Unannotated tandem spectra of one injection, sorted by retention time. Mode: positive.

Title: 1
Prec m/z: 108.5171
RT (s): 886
1. pk 88.005 23
2. pk 96.009 23
3. pk 98.013 100

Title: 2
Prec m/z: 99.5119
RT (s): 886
1. pk 74.937 3
2. pk 79.997 4
3. pk 87.006 5
4. pk 88.005 22
5. pk 96.009 19
6. pk 97.009 100
7. pk 98.009 12

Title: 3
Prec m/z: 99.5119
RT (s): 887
1. pk 74.938 3
2. pk 87.004 20
3. pk 88.004 29
4. pk 89.001 6
5. pk 93.001 4
6. pk 96.011 4
7. pk 97.010 100
8. pk 98.008 7

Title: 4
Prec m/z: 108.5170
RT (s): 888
1. pk 82.001 7
2. pk 86.005 37
3. pk 87.004 90
4. pk 87.038 7
5. pk 88.951 6
6. pk 89.000 5
7. pk 89.947 7
8. pk 90.948 5
9. pk 93.008 8
10. pk 95.011 12
11. pk 95.128 7
12. pk 95.955 7
13. pk 96.009 95
14. pk 97.010 7
15. pk 98.012 100
16. pk 98.938 5
17. pk 103.956 6
18. pk 104.016 6
19. pk 105.015 17
20. pk 106.012 15
21. pk 107.016 15

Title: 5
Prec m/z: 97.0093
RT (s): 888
1. pk 78.001 29
2. pk 85.991 26
3. pk 86.008 16
4. pk 87.002 100
5. pk 87.060 23
6. pk 89.009 25
7. pk 94.012 44
8. pk 95.009 38

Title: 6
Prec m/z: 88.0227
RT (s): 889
1. pk 77.998 37
2. pk 81.995 20
3. pk 86.003 100

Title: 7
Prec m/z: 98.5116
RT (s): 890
1. pk 77.999 9
2. pk 82.996 3
3. pk 86.006 9
4. pk 87.004 79
5. pk 88.005 8
6. pk 90.948 5
7. pk 95.011 11
8. pk 96.009 100
9. pk 97.010 9

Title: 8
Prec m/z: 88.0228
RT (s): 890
1. pk 77.997 19
2. pk 84.991 13
3. pk 85.986 16
4. pk 86.006 100

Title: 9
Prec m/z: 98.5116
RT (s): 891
1. pk 77.996 7
2. pk 86.005 5
3. pk 87.004 77
4. pk 90.949 6
5. pk 95.011 10
6. pk 96.009 100
7. pk 97.009 5

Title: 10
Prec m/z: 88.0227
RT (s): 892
1. pk 86.006 100

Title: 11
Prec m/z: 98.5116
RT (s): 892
1. pk 77.999 9
2. pk 86.005 8
3. pk 87.004 100
4. pk 90.948 4
5. pk 95.012 9
6. pk 96.009 87
7. pk 97.011 7

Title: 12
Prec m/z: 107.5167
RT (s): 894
1. pk 81.997 31
2. pk 84.011 60
3. pk 86.007 83
4. pk 87.004 51
5. pk 89.064 40
6. pk 93.020 22
7. pk 95.012 100
8. pk 95.999 32
9. pk 102.024 36
10. pk 105.026 55

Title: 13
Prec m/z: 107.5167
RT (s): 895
1. pk 84.011 11
2. pk 85.017 32
3. pk 86.008 29
4. pk 87.004 25
5. pk 93.021 100
6. pk 95.011 54
7. pk 97.951 14
8. pk 103.003 18
9. pk 105.032 26

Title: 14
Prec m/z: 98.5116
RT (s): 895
1. pk 77.999 7
2. pk 86.004 12
3. pk 87.004 100
4. pk 95.011 5
5. pk 96.009 76
6. pk 97.011 4

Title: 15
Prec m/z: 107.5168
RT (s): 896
1. pk 78.997 9
2. pk 86.006 100
3. pk 87.005 16
4. pk 93.018 36
5. pk 94.009 16
6. pk 95.016 19
7. pk 97.008 16
8. pk 98.864 7

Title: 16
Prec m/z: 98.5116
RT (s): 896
1. pk 77.998 6
2. pk 86.006 4
3. pk 87.004 100
4. pk 90.947 5
5. pk 95.010 3
6. pk 96.009 85
7. pk 97.009 4

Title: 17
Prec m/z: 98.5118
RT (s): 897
1. pk 77.999 10
2. pk 86.006 5
3. pk 87.004 100
4. pk 90.947 6
5. pk 95.011 4
6. pk 96.009 51
7. pk 97.009 3

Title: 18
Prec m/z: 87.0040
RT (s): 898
1. pk 77.001 2
2. pk 77.997 6
3. pk 79.942 1
4. pk 84.960 13
5. pk 87.004 100

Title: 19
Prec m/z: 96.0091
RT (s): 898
1. pk 76.002 5
2. pk 76.999 7
3. pk 85.005 7
4. pk 86.005 40
5. pk 87.004 100
6. pk 88.952 7
7. pk 90.948 13
8. pk 94.065 7
9. pk 96.009 51

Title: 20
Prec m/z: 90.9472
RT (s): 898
1. pk 77.999 5
2. pk 81.937 4
3. pk 87.003 100
4. pk 90.947 10

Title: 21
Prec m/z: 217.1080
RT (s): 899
1. pk 84.045 6
2. pk 84.961 5
3. pk 98.985 6
4. pk 118.952 7
5. pk 133.929 11
6. pk 134.955 17
7. pk 137.969 6
8. pk 143.880 6
9. pk 148.971 5
10. pk 150.952 11
11. pk 152.964 12
12. pk 171.935 7
13. pk 176.940 5
14. pk 177.008 7
15. pk 178.013 6
16. pk 178.950 10
17. pk 189.885 6
18. pk 191.942 6
19. pk 191.999 6
20. pk 195.015 8
21. pk 196.955 8
22. pk 197.891 6
23. pk 200.096 6
24. pk 204.055 6
25. pk 208.880 6
26. pk 215.053 6
27. pk 215.089 21
28. pk 217.105 100

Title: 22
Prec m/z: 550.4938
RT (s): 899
1. pk 95.009 6
2. pk 115.960 17
3. pk 133.968 12
4. pk 454.933 3
5. pk 459.796 3
6. pk 525.996 6
7. pk 526.497 6
8. pk 526.936 6
9. pk 526.994 100
10. pk 527.487 21
11. pk 527.993 16
12. pk 537.492 9
13. pk 538.009 5
14. pk 538.499 68
15. pk 538.549 3
16. pk 538.998 19
17. pk 539.502 4
18. pk 540.489 5

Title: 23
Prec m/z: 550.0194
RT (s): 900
1. pk 74.930 4
2. pk 95.008 7
3. pk 115.958 14
4. pk 131.975 4
5. pk 133.969 13
6. pk 151.980 7
7. pk 175.987 3
8. pk 243.934 3
9. pk 245.937 3
10. pk 247.934 9
11. pk 250.910 3
12. pk 319.943 3
13. pk 321.931 3
14. pk 340.917 3
15. pk 341.935 4
16. pk 470.985 10
17. pk 525.990 7
18. pk 526.497 5
19. pk 526.993 100
20. pk 527.493 34
21. pk 528.003 4
22. pk 528.995 5
23. pk 536.992 6
24. pk 538.006 6

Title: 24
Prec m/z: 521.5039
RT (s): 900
1. pk 102.969 11
2. pk 175.992 18
3. pk 182.913 14
4. pk 186.989 11
5. pk 287.927 11
6. pk 344.343 17
7. pk 353.359 11
8. pk 365.335 14
9. pk 403.665 13
10. pk 427.307 12
11. pk 429.677 17
12. pk 434.479 11
13. pk 436.370 11
14. pk 438.786 11
15. pk 445.292 13
16. pk 445.339 12
17. pk 445.840 12
18. pk 451.740 14
19. pk 456.461 12
20. pk 459.722 17
21. pk 462.320 17
22. pk 466.771 12
23. pk 498.495 47
24. pk 498.774 17
25. pk 498.984 20
26. pk 502.506 13
27. pk 507.500 100
28. pk 507.996 13

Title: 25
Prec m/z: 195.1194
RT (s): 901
1. pk 90.951 13
2. pk 107.046 8
3. pk 113.964 15
4. pk 119.963 10
5. pk 126.955 12
6. pk 131.006 9
7. pk 132.956 19
8. pk 134.975 13
9. pk 136.045 8
10. pk 140.034 12
11. pk 150.991 16
12. pk 151.937 9
13. pk 153.947 9
14. pk 155.973 13
15. pk 164.963 9
16. pk 164.985 100
17. pk 165.960 8
18. pk 167.969 8
19. pk 169.946 18
20. pk 173.982 15
21. pk 175.948 10
22. pk 184.122 13
23. pk 184.970 10
24. pk 184.994 8
25. pk 190.953 8
26. pk 192.001 8
27. pk 192.978 13
28. pk 195.118 17

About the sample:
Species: Mus musculus
Instrument: maXis
Data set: CalTech murine model autism study
